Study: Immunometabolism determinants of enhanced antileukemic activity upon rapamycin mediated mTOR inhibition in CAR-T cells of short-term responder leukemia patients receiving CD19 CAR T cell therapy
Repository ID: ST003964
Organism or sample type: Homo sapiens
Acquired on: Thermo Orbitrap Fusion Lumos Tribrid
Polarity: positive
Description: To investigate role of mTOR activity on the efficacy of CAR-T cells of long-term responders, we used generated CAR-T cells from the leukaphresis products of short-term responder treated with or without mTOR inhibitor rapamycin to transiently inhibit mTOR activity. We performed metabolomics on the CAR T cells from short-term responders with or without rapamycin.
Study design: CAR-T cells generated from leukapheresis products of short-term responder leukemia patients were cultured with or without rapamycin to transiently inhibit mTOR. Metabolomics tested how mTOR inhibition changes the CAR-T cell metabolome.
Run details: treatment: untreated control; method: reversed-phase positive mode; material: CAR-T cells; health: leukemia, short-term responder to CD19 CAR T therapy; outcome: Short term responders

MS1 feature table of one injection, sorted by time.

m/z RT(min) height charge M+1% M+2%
733.520 16.19 5.2e5 - - -
555.314 16.19 4.8e5 - - -
359.207 16.20 4.5e5 - - -
123.964 16.21 1.6e6 - - -
105.954 16.21 1.6e6 - - -
689.493 16.21 1.5e6 2 75 -
464.249 16.21 5.6e5 - - -
457.205 16.21 4.5e5 - - -
667.479 16.22 2.1e6 2 85 -
554.478 16.22 6.9e5 - - -
523.289 16.22 6.7e5 - - -
154.086 16.22 5.5e5 - - -
153.055 16.22 5.4e5 - - -
478.265 16.22 5.3e5 - - -
456.281 16.22 5.1e5 - - -
217.105 16.23 1.3e6 - - -
248.170 16.23 5.2e5 - - -
141.959 16.23 4.9e5 - - -
125.090 16.24 8.9e5 - - -
467.301 16.25 5.8e5 - - -
430.244 16.25 5.6e5 - - -
518.333 16.25 5.6e5 - - -
197.154 16.25 4.9e5 - - -
559.434 16.25 4.6e5 - - -
437.254 16.26 6.3e5 - - -
607.391 16.26 5.0e5 - - -
756.556 16.26 4.2e5 - - -
124.103 16.27 5.9e5 - - -
570.545 16.27 5.0e5 - - -
393.189 16.28 1.0e6 - - -
319.195 16.28 5.8e5 - - -
402.285 16.28 5.4e5 - - -
376.269 16.28 5.0e5 - - -
301.165 16.29 6.5e5 - - -
681.484 16.29 5.5e5 - - -
443.263 16.30 6.6e5 - - -
487.215 16.30 5.2e5 - - -
488.322 16.30 5.0e5 - - -
471.257 16.30 7.3e5 - - -
337.200 16.30 7.0e5 - - -
613.320 16.30 6.8e5 - - -
342.161 16.31 6.0e5 - - -
524.307 16.31 5.7e5 - - -
423.275 16.31 5.6e5 - - -
513.387 16.32 1.5e6 2 77 -
122.091 16.32 7.6e5 - - -
365.235 16.32 6.1e5 - - -
416.197 16.32 6.1e5 - - -
299.185 16.32 4.7e5 - - -
311.222 16.33 6.1e5 - - -
460.223 16.33 5.6e5 - - -
491.374 16.34 1.5e6 - - -
437.215 16.34 1.3e6 - - -
552.535 16.34 7.7e5 - - -
407.243 16.34 7.5e5 - - -
419.189 16.34 7.4e5 - - -
598.504 16.34 7.3e5 - - -
487.251 16.34 6.9e5 - - -
313.201 16.34 6.7e5 - - -
550.322 16.34 6.6e5 - - -
482.405 16.34 6.4e5 - - -
525.267 16.34 6.4e5 - - -
483.220 16.34 6.3e5 - - -
798.564 16.34 6.1e5 - - -
526.483 16.34 5.7e5 - - -
611.168 16.35 1.2e6 - - -
577.126 16.35 1.1e6 - - -
685.435 16.35 7.2e5 - - -
591.299 16.35 7.1e5 - - -
615.335 16.35 7.1e5 - - -
157.086 16.35 6.9e5 - - -
465.284 16.35 6.6e5 - - -
459.257 16.35 6.4e5 - - -
181.086 16.35 6.0e5 - - -
284.295 16.36 2.2e6 - - -
485.236 16.36 1.1e6 - - -
349.199 16.36 9.0e5 - - -
547.272 16.36 6.5e5 - - -
339.216 16.36 6.4e5 - - -
601.517 16.36 5.9e5 - - -
545.256 16.36 5.0e5 - - -
167.070 16.36 5.0e5 - - -
502.269 16.36 4.8e5 - - -
593.158 16.37 1.6e6 - - -
299.062 16.37 1.3e6 - - -
612.169 16.37 9.0e5 - - -
281.051 16.37 8.9e5 - - -
597.325 16.37 8.0e5 - - -
527.246 16.37 7.6e5 - - -
450.306 16.37 6.2e5 - - -
430.244 16.37 6.1e5 - - -
577.444 16.37 5.4e5 - - -
322.078 16.38 8.9e5 - - -
521.529 16.38 7.9e5 - - -
427.268 16.38 7.3e5 - - -
297.083 16.38 7.1e5 - - -
430.280 16.38 6.6e5 - - -
480.280 16.38 6.1e5 - - -
279.232 16.38 6.1e5 - - -
161.133 16.38 6.0e5 - - -
513.231 16.38 4.9e5 - - -
647.422 16.39 2.2e6 - - -
559.517 16.39 8.3e5 - - -
545.455 16.39 6.4e5 - - -
801.583 16.39 6.0e5 - - -
150.091 16.40 2.1e6 - - -
314.196 16.40 6.4e5 - - -
599.340 16.40 6.3e5 - - -
778.229 16.41 1.0e6 1 54 -
703.214 16.41 7.3e5 - - -
451.268 16.41 6.4e5 - - -
268.246 16.41 6.3e5 - - -
337.274 16.41 5.4e5 - - -
426.394 16.42 4.9e5 - - -
479.482 16.43 1.0e6 - - -
481.425 16.43 9.3e5 - - -
598.504 16.43 6.4e5 - - -
464.248 16.43 5.9e5 - - -
496.509 16.43 5.9e5 - - -
482.405 16.43 5.4e5 - - -
382.192 16.44 7.4e5 - - -
439.269 16.44 6.2e5 - - -
585.288 16.44 5.9e5 - - -
505.424 16.44 5.7e5 - - -
319.194 16.44 5.0e5 - - -
543.314 16.45 5.6e5 - - -
407.242 16.45 5.6e5 - - -
277.179 16.45 5.1e5 - - -
498.452 16.46 9.6e5 - - -
524.468 16.46 7.0e5 - - -
507.441 16.46 6.7e5 - - -
400.202 16.46 6.3e5 - - -
291.121 16.46 5.9e5 - - -
299.185 16.46 5.5e5 - - -
393.263 16.46 4.6e5 - - -
1149.321 16.47 1.7e6 - - -
681.427 16.47 1.2e6 - - -
927.261 16.47 7.1e5 - - -
221.154 16.47 6.3e5 - - -
235.170 16.47 5.4e5 - - -
335.221 16.48 6.3e5 - - -
403.232 16.48 6.3e5 - - -
393.226 16.49 7.5e5 - - -
503.407 16.51 1.0e6 - - -
383.243 16.51 8.6e5 - - -
484.436 16.51 6.8e5 - - -
161.096 16.51 6.8e5 - - -
149.133 16.51 6.4e5 - - -
681.484 16.51 6.3e5 - - -
386.254 16.51 6.1e5 - - -
276.180 16.51 6.0e5 - - -
323.185 16.52 1.4e6 - - -
255.122 16.52 1.3e6 - - -
255.195 16.52 7.3e5 - - -
248.170 16.52 7.1e5 - - -
349.162 16.52 6.0e5 - - -
169.122 16.52 4.8e5 - - -
309.168 16.53 1.6e6 - - -
631.330 16.53 7.2e5 - - -
327.216 16.53 6.2e5 - - -
395.242 16.53 6.1e5 - - -
561.449 16.53 6.0e5 - - -
573.325 16.53 5.7e5 - - -
318.227 16.53 5.7e5 - - -
575.502 16.53 4.6e5 - - -
339.179 16.54 1.3e6 - - -
365.157 16.54 1.1e6 - - -
505.461 16.54 7.4e5 - - -
483.294 16.54 7.1e5 - - -
265.179 16.54 6.7e5 - - -
339.216 16.54 6.0e5 - - -
321.131 16.54 5.6e5 - - -
194.154 16.54 5.2e5 - - -
682.459 16.55 1.3e6 1 45 -
710.490 16.55 1.1e6 - - -
1223.340 16.55 9.6e5 1 81 -
191.107 16.55 6.8e5 - - -
467.300 16.55 6.7e5 - - -
433.404 16.55 6.2e5 - - -
581.329 16.55 4.0e5 - - -
1146.323 16.56 2.0e6 - - -
1220.342 16.56 1.1e6 - - -
403.231 16.56 7.5e5 - - -
451.268 16.56 7.1e5 - - -
365.234 16.56 6.6e5 - - -
508.480 16.56 5.9e5 - - -
415.231 16.56 5.7e5 - - -
1076.300 16.57 9.6e5 - - -
556.172 16.57 8.0e5 - - -
542.478 16.57 6.8e5 - - -
239.149 16.57 5.8e5 - - -
520.312 16.57 5.4e5 - - -
695.442 16.58 1.5e6 - - -
1222.340 16.58 1.3e6 - - -
687.414 16.58 1.3e6 - - -
648.425 16.58 9.9e5 - - -
307.190 16.58 9.1e5 - - -
295.227 16.58 7.0e5 - - -
311.222 16.58 5.8e5 - - -
192.102 16.58 4.9e5 - - -
